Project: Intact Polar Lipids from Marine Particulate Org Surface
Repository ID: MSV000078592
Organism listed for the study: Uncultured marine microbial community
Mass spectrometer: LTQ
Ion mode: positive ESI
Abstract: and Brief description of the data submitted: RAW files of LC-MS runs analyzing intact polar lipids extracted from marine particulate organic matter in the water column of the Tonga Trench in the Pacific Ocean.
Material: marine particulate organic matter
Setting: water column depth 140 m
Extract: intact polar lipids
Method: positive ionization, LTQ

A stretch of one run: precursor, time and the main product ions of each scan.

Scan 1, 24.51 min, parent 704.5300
**above 25% of base peak** 236.0994, 428.3213, 446.4064, 452.3674, 470.3192, 476.3291, 494.3106
**below 25%** 429.3898, 447.3304, 448.2807, 449.3292, 450.2679, 451.4129, 453.3436, 454.3408, 455.3248, 456.3757, 466.3129, 468.3396, 469.4792, 471.3699, 472.3566, 473.3809, 474.3363, 477.4109, 495.3133, 549.4630, 563.5221

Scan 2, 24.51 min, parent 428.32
**above 25% of base peak** 144.0737, 341.2700, 384.3208
**below 25%** 145.0693, 162.1554, 200.0770, 218.1408, 342.3458, 385.4688

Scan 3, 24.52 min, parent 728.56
**above 25% of base peak** 236.0902, 448.3336, 449.3029, 452.3513, 466.2885, 470.3635, 476.3447, 478.3544, 480.4097, 494.3354, 496.3866, 498.3741
**below 25%** 237.1957, 450.3115, 451.4459, 453.4258, 467.3140, 468.3926, 469.5697, 471.4255, 477.3146, 479.4680, 481.4247, 495.3282, 497.4974, 499.4017, 504.4780, 573.5074

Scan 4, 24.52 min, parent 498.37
**above 25% of base peak** 480.3874
**below 25%** 236.0999, 479.3257, 481.4364

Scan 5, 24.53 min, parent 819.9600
**above 25% of base peak** 448.5257, 506.2318, 512.2762, 513.0729, 514.2604, 522.2724, 530.5411, 540.4056, 547.2883, 554.4787, 556.5991, 591.4050, 594.5306, 629.3669, 688.8503, 704.9576, 758.5450, 770.0950, 772.9186, 782.4721, 800.5620, 801.5020, 802.4333, 803.6525, 805.6110, 808.5876, 811.3168, 818.3100

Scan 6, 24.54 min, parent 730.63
**above 25% of base peak** 236.1022, 428.3162, 446.3894, 449.3640, 450.3122, 452.3580, 453.4025, 470.3437, 471.3842, 472.3910, 476.2861, 477.3676, 478.3376, 479.3403, 480.3734, 481.3575, 494.3181, 495.4257, 496.3882, 497.4097, 498.4255, 499.3729, 502.3356, 520.4309
**below 25%** 448.4047, 454.3569, 467.3004, 468.3162

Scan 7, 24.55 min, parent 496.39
**above 25% of base peak** 477.3444, 478.3011, 479.3570
**below 25%** 236.0209, 237.1275

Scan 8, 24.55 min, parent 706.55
**above 25% of base peak** 236.0955, 428.3254, 429.3688, 446.3150, 447.3259, 452.3529, 453.3705, 454.4075, 470.3793, 471.4008, 472.3560, 477.3682, 478.3104, 495.4103, 496.3691
**below 25%** 285.2868, 448.4471, 450.4957, 455.4205, 456.3842, 473.3420, 474.4441, 476.3520, 479.3487, 494.3340, 497.3870, 550.4763, 551.4330

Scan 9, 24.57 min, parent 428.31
**above 25% of base peak** 144.0067, 341.2263, 384.2885
**below 25%** 145.0372, 162.1146, 163.1653, 200.0186, 201.0776, 218.1215, 342.2741, 385.4436

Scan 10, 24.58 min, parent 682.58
**above 25% of base peak** 428.3925, 429.3553, 446.3147, 447.3467, 453.4888, 454.3583, 472.3567
**below 25%** 236.1816, 237.1710, 430.4550, 448.3969, 452.3423, 455.3385, 470.3148, 471.3132, 473.3675, 541.4141, 664.2968

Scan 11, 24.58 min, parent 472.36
**above 25% of base peak** 453.3300, 454.3642
**below 25%** 236.0728, 455.4359

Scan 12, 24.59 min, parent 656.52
**above 25% of base peak** 428.2781, 446.3261
**below 25%** 236.1256, 429.2936, 447.3068

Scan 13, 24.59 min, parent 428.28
**above 25% of base peak** 144.0207, 341.1565, 384.3203
**below 25%** 145.0654, 162.0734, 200.0904, 201.1270, 218.1349, 342.2247, 385.4030

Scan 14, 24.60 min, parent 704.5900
**above 25% of base peak** 236.1050, 428.3332, 446.3711, 452.3201, 453.3387, 470.3779, 471.3975, 476.3698, 494.3229, 549.4130
**below 25%** 237.1852, 429.3810, 447.3448, 448.2809, 450.3362, 451.4417, 454.3551, 455.3336, 456.3976, 466.3222, 468.3247, 469.2947, 472.3503, 473.3876, 474.3376, 477.3817, 495.4069, 563.4891

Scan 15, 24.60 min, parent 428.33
**above 25% of base peak** 144.0976, 384.4352
**below 25%** 144.9967, 162.0846, 200.1038, 218.1260, 341.2068, 342.1804, 383.1083, 385.3813

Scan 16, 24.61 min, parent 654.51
**above 25% of base peak** 426.3519, 427.4492, 428.3528, 444.2952, 446.3804
**below 25%** 236.1408, 400.2531, 418.3630, 429.3445, 445.3182, 447.4260, 454.3050, 472.3431

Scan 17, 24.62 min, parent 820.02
**above 25% of base peak** 448.4338, 512.4036, 530.6136, 540.3877, 624.8108, 646.5942, 647.5274, 787.7532, 800.3817, 801.2253, 801.9903, 810.1055, 810.9368
**below 25%** 449.4633, 466.2178, 513.3853, 554.5593, 555.4622, 589.9205, 663.3909, 665.3481, 731.3115, 759.2831, 761.4061, 778.0035, 788.7050, 791.4248, 802.7696

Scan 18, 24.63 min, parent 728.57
**above 25% of base peak** 236.0970, 448.3826, 449.3481, 450.3397, 452.3991, 466.3208, 467.3022, 470.3395, 476.3114, 478.3517, 479.4638, 480.3595, 481.3408, 494.3377, 496.4102, 497.3638, 498.3895
**below 25%** 451.4234, 453.4223, 468.3491, 469.4030, 471.3508, 477.3396, 495.4609, 499.4151, 504.4087, 523.3755, 573.5471

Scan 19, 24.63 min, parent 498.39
**above 25% of base peak** 479.3382, 480.3480
**below 25%** 236.1255, 481.4576

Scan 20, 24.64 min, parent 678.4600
**above 25% of base peak** 236.0795, 426.3616, 428.3005, 446.3893, 447.4047, 450.3565, 468.3642, 523.5283, 661.3128
**below 25%** 237.0815, 291.2190, 424.2780, 429.4017, 444.3930, 448.4839, 449.5104, 451.3356, 452.3502, 453.4427, 466.3589, 469.4067, 470.4295, 471.3782, 521.5421, 522.5242, 536.4992, 591.4883, 662.2460

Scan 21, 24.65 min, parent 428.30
**above 25% of base peak** 143.9913, 341.1314, 384.3569
**below 25%** 145.0281, 162.0627, 200.1209, 218.0598, 342.1368, 383.3907, 385.4375

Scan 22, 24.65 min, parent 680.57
**above 25% of base peak** 236.0870, 428.3891, 429.3717, 446.3752, 447.3714, 452.3528, 453.3467, 470.3926
**below 25%** 237.1578, 426.3965, 427.4402, 444.4345, 445.5123, 448.4285, 450.3426, 451.4982, 454.4225, 468.2860, 469.6543, 471.3633, 472.3311, 523.8306, 524.4709, 539.4217, 662.1990, 663.3768

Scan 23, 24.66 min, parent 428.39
**above 25% of base peak** 144.0017, 384.3143
**below 25%** 145.0770, 162.0816, 200.1272, 201.0310, 218.2669, 341.2938, 342.2362, 383.7063, 385.4206

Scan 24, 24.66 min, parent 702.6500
**above 25% of base peak** 236.1085, 448.3231, 449.3375, 450.3435, 452.3536, 453.3629, 454.3675, 466.3522, 467.3168, 468.2883, 470.3434, 471.3660, 547.4016
**below 25%** 422.2753, 426.4378, 428.4203, 446.3856, 451.4332, 455.4091, 469.3483, 472.3922, 474.2870, 478.2978, 480.4232, 492.3291, 496.4579, 498.4329, 685.4097

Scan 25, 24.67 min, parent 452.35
**above 25% of base peak** 143.9839, 408.3076
**below 25%** 145.0668, 162.0916, 200.0517, 201.2142, 218.1878, 364.3462, 365.2628, 366.3598, 407.2625, 409.2572

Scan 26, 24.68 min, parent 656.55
**above 25% of base peak** 428.3572, 446.2756
**below 25%** 236.0925, 429.3481, 447.3246

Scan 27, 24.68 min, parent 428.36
**above 25% of base peak** 144.0831, 384.3890
**below 25%** 145.1106, 162.0959, 200.1248, 218.1679, 341.2441, 342.2994, 385.4662

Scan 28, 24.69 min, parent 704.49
**above 25% of base peak** 236.1761, 428.2936, 446.3704, 452.3438, 453.3369, 470.3159, 471.3907, 476.3665, 494.3646, 549.4747
**below 25%** 237.2070, 429.3848, 447.3941, 448.2828, 450.3249, 451.3472, 454.3553, 455.3696, 456.3495, 468.3801, 469.3394, 472.3519, 473.3832, 474.3150, 477.3842, 495.3525, 548.5660, 563.5392

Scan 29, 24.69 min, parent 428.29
**above 25% of base peak** 144.0464, 384.3991
**below 25%** 145.0369, 162.0973, 200.1313, 218.0826, 341.2890, 342.2780, 385.4536

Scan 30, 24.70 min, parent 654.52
**above 25% of base peak** 426.3451, 428.3315, 444.2875, 446.3349
**below 25%** 236.1108, 400.2812, 418.4065, 427.3165, 429.3477, 445.3011, 447.4368, 454.4946, 472.4164

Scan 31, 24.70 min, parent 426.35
**above 25% of base peak** 143.9565, 199.9871, 339.2878, 382.3862
**below 25%** 145.0394, 162.0797, 218.0662, 340.2395, 383.4005

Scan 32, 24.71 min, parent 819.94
**above 25% of base peak** 512.3896, 530.3786, 554.4955, 759.5593, 800.6334, 801.3922, 802.2070, 803.2390, 810.0582
**below 25%** 367.1013, 448.6911, 522.2618, 539.9471, 541.0060, 581.2989, 591.2844, 593.3867, 625.2087, 646.4294, 647.5041, 663.7652, 758.3404, 772.2678, 773.4088, 774.6277, 776.6041, 791.1984, 810.9520

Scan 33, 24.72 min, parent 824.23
**above 25% of base peak** 565.2084, 581.2554, 807.1757
**below 25%** 339.3694, 504.3201, 520.3306, 522.4976, 528.6950, 538.3375, 540.4405, 542.6670, 551.4658, 558.5938, 561.5209, 562.5902, 563.3898, 579.2469, 580.5660, 628.5201, 629.5294, 669.5350, 788.2063, 789.3812, 804.7451, 805.4329, 806.4249

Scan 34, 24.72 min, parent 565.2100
**above 25% of base peak** 247.2267, 265.2746, 339.3333
**below 25%** 177.1031, 184.9015, 189.0384, 190.9053, 195.0681, 208.9599, 213.2354, 263.1666, 283.3102, 307.2783, 321.2191, 338.2703, 381.4224, 423.4025, 529.2523, 547.4413

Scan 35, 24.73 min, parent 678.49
**above 25% of base peak** 236.1618, 428.3083, 429.3866, 446.3560, 447.3774, 450.2936, 468.3336, 522.3884, 523.4733, 661.2740
**below 25%** 291.2183, 424.3777, 426.3711, 443.4039, 444.3450, 445.4918, 451.3224, 452.3932, 453.4384, 467.3418, 469.3495, 470.3257, 471.3279, 521.4164, 537.3933, 591.4967, 617.3722, 662.3577

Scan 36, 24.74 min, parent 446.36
**above 25% of base peak** 428.3320
**below 25%** 236.1609, 427.4829, 429.3077

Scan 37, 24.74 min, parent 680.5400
**above 25% of base peak** 236.0809, 428.2710, 429.3409, 446.3891, 447.3376, 452.3525, 470.3922
**below 25%** 237.1637, 426.3367, 430.3572, 444.3633, 445.5014, 448.3727, 450.3057, 451.4259, 453.3383, 454.3515, 468.3328, 469.3125, 471.3566, 472.3193, 473.3210, 523.5491, 524.4376, 525.5016, 539.4136, 662.2744, 663.3012

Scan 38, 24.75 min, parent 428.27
**above 25% of base peak** 144.0187, 384.3816
**below 25%** 145.0196, 162.0594, 200.0895, 201.1698, 218.1698, 341.2565, 342.1370, 385.4157

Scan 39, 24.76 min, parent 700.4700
**above 25% of base peak** 448.3464, 452.3555, 466.3142, 470.3879
**below 25%** 236.0733, 449.3839, 450.3096, 451.4854, 453.4333, 467.2991, 468.3404, 471.4446, 476.4390, 478.2921, 545.4227

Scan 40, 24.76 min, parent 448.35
**above 25% of base peak** 143.9786, 361.2551, 404.3006
**below 25%** 145.0732, 162.0455, 200.0093, 201.0770, 218.0732, 362.2392, 405.3976

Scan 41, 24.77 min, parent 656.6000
**above 25% of base peak** 428.3423, 429.3611, 446.2858
**below 25%** 236.0873, 426.3052, 427.4808, 444.3820, 447.3496

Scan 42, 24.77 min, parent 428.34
**above 25% of base peak** 144.0275, 384.4633
**below 25%** 145.0617, 162.0795, 200.1283, 218.2194, 340.4045, 341.2549, 342.2781, 383.7380, 385.4720

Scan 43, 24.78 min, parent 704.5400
**above 25% of base peak** 236.1245, 428.3012, 446.3475, 452.3732, 453.3807, 469.5016, 470.3549, 471.3882, 476.2448, 494.3021, 549.5306
**below 25%** 429.2883, 447.3807, 448.3173, 449.3150, 450.2875, 451.3498, 454.3679, 455.3417, 456.3573, 468.3995, 472.3431, 473.3831, 474.3609, 477.3597, 495.3309, 548.4406, 563.4517

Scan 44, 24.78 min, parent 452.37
**above 25% of base peak** 144.0676, 408.3446
**below 25%** 145.0146, 161.9877, 200.1692, 201.1757, 218.0796, 364.1180, 365.3165, 366.2654, 407.3172, 409.3879

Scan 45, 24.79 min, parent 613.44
**above 25% of base peak** 345.2091
**below 25%** 197.0530, 201.1335, 211.1617, 231.1590, 247.2114, 271.1805, 289.3362, 291.2119, 327.2121, 329.3024, 347.3364, 365.2225, 557.5339, 595.4054

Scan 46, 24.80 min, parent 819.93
**above 25% of base peak** 512.4317, 530.5826, 594.6417, 647.4352, 731.6597, 759.5491, 800.4581, 801.3276, 802.3873
**below 25%** 295.0649, 513.3741, 522.4879, 536.4529, 540.5343, 575.8942, 591.3423, 593.4485, 623.3717, 625.2286, 629.2167, 646.4387, 691.2195, 733.1719, 757.6245, 774.3292, 776.3210, 803.3201, 809.8437

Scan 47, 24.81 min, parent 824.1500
**above 25% of base peak** 563.4158, 565.3606, 579.3936, 581.2787, 628.5532, 629.4954, 807.0771
**below 25%** 337.3509, 339.3759, 520.2769, 522.4244, 540.5638, 542.8256, 551.5884, 558.5339, 559.5179, 561.4481, 562.7212, 564.3895, 578.7375, 580.5163, 669.3527, 787.2907, 788.3979, 789.4961, 804.6931, 805.3212, 806.2322

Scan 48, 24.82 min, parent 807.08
**above 25% of base peak** 339.2513, 563.4017, 565.3910, 581.0358
**below 25%** 283.1606, 317.1061, 336.9952, 338.2136, 395.9149, 489.2150, 517.5947, 539.2183, 544.6196, 562.2831, 564.1873, 579.8784, 581.6588, 595.5882, 600.5688, 652.4995, 665.5845, 670.2036, 680.1635, 744.7722, 760.7065, 789.5042, 791.4808, 794.2318

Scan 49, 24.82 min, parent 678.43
**above 25% of base peak** 428.3486, 446.3644, 450.2092, 468.3354, 522.4592, 523.4301, 661.2621
**below 25%** 236.1003, 291.2520, 424.2892, 426.3654, 427.5131, 429.4331, 442.2539, 444.3472, 445.3663, 447.3379, 448.3547, 451.2668, 452.3251, 453.3888, 466.3323, 469.4027, 470.3582, 471.3889, 521.4869, 537.4096, 662.3170

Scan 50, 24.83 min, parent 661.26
**above 25% of base peak** 291.2069, 573.2265
**below 25%** 211.1382, 221.1549, 235.1828, 247.2159, 255.2190, 261.1691, 265.1636, 279.1387, 289.2153, 299.1568, 309.2930, 317.1948, 335.0737, 343.0660, 353.1648, 378.7560, 387.1437, 425.3392, 431.2955, 441.1644, 447.1550, 513.2537, 529.3315, 535.2593, 555.2886, 617.1662

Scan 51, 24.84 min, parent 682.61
**above 25% of base peak** 236.1263, 428.3024, 429.3360, 446.3502, 447.3920, 453.4739, 454.3596, 471.4558, 472.3921, 473.3491
**below 25%** 237.1243, 430.4529, 444.3666, 448.3883, 452.4362, 455.3703, 470.3461, 540.3072, 541.3928, 664.3015
